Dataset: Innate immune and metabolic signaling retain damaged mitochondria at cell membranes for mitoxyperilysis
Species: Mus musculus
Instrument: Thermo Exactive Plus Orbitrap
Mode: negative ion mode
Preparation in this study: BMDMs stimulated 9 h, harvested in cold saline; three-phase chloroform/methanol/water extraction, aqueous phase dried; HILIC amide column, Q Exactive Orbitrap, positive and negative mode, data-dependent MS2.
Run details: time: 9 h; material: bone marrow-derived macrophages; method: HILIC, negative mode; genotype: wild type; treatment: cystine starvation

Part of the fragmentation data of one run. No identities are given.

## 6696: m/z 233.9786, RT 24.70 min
dominant, over 50%: [59.0133]
intermediate, 10 to 50%: [60.0166]
minor, up to 10%: [189.9888]

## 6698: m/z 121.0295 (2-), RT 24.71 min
dominant, over 50%: [121.0296]
minor, up to 10%: [58.4170 68.9830 69.3923 70.6533 86.8683 93.0345 101.7689 109.2701]

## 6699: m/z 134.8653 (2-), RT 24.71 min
dominant, over 50%: [134.8655]
minor, up to 10%: [76.9699]

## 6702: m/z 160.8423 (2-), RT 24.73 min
dominant, over 50%: [160.8423]
minor, up to 10%: [145.8909]

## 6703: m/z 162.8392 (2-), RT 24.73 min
dominant, over 50%: [162.8393]
minor, up to 10%: [162.8935 162.9164]

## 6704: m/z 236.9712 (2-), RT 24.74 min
dominant, over 50%: [59.0133]
minor, up to 10%: [133.9682 177.9581]

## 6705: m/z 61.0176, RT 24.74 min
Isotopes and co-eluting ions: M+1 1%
dominant, over 50%: [61.0176]
minor, up to 10%: [60.9881 60.9926]

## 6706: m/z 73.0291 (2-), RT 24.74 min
dominant, over 50%: [73.0291]
minor, up to 10%: [51.9376 52.5521 54.2115 56.9197 58.8238 66.5964 67.5698 76.6977 76.7184 80.1321 89.6026]

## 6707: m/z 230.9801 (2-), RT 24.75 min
dominant, over 50%: [59.0133]
minor, up to 10%: [186.9902]

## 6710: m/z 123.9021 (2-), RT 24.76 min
dominant, over 50%: [123.9021]
minor, up to 10%: [54.7454 56.6387 57.0576 66.8886 85.1238 101.1298 101.1609 104.6165 105.9968 107.6180 115.3209 137.6047]

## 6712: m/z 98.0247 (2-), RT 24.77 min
dominant, over 50%: [98.0248]
minor, up to 10%: [51.7341 53.6423 55.8486 58.6194 62.6577 100.9207 107.8300]

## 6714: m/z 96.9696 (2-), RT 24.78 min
dominant, over 50%: [78.9588]
intermediate, 10 to 50%: [96.9696]

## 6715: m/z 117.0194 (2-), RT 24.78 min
dominant, over 50%: [73.0291]
intermediate, 10 to 50%: [117.0194]
minor, up to 10%: [59.0133 99.0088]

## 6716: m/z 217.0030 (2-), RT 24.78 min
dominant, over 50%: [59.0133]
intermediate, 10 to 50%: [174.9926]
minor, up to 10%: [217.0032]

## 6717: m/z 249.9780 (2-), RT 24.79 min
dominant, over 50%: [130.9438 145.9673 165.9571]
intermediate, 10 to 50%: [59.0133 147.9466 189.9572 207.9677]
minor, up to 10%: [91.6340 129.9359]

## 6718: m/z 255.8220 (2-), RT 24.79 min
dominant, over 50%: [219.8456]

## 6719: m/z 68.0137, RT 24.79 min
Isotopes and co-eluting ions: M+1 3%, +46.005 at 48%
dominant, over 50%: [50.0030 68.0137]
minor, up to 10%: [65.9981]

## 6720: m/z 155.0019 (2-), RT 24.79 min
dominant, over 50%: [59.0132]
intermediate, 10 to 50%: [51.6067 52.2009 52.6225 53.2129 61.3268 67.1487 69.3880 71.8921 72.4120 72.9928 73.2177 74.7667 78.9588 92.3365 96.9695 97.8719 99.7054 104.7748 105.1573 111.0815 113.0609 121.9399 139.8921]

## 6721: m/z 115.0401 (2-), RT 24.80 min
dominant, over 50%: [71.0498]
intermediate, 10 to 50%: [59.0132 71.0134 73.0403 97.0294 115.0401]
minor, up to 10%: [59.3209 65.6138 68.4066 72.8191 73.0291 77.5727 82.2731 94.5689 102.0450 133.9835]

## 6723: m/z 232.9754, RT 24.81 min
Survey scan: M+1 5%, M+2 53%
dominant, over 50%: [59.0133]
minor, up to 10%: [188.9857]

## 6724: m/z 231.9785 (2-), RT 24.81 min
dominant, over 50%: [59.0133]
minor, up to 10%: [187.9889]

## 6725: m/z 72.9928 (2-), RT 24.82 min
dominant, over 50%: [72.9928]
minor, up to 10%: [56.2711 56.6896 58.3817 62.5813 65.0501 69.5258 69.9628 75.1995 79.8764]

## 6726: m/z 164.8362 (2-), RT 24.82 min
dominant, over 50%: [164.8362]
minor, up to 10%: [93.0345 118.8992 120.9149]

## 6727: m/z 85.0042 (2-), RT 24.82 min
dominant, over 50%: [85.0042]
minor, up to 10%: [57.9928 58.6130 59.6444 60.1348 61.3726 69.7294 70.5289 81.5528 94.7229 98.3212 102.8420]

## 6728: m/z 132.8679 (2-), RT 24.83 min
dominant, over 50%: [132.8680]
intermediate, 10 to 50%: [71.0135 115.0038]
minor, up to 10%: [59.0133 72.9927 75.0084 89.0243 91.6332]

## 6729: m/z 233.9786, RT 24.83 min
dominant, over 50%: [59.0133]
intermediate, 10 to 50%: [60.0167]
minor, up to 10%: [189.9884]

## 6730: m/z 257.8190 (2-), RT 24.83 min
dominant, over 50%: [219.8457 221.8426]

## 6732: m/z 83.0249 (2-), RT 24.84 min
dominant, over 50%: [83.0249]
intermediate, 10 to 50%: [65.0140]
minor, up to 10%: [53.7292 58.8416 64.0602 65.8544 65.8787 66.0107 66.5904 66.6182 68.0013 81.0341 87.2638 87.9088 104.6518]

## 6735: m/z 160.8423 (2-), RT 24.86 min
dominant, over 50%: [160.8423]
minor, up to 10%: [145.8910]

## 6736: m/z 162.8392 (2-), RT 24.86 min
dominant, over 50%: [162.8393]
minor, up to 10%: [119.0503]
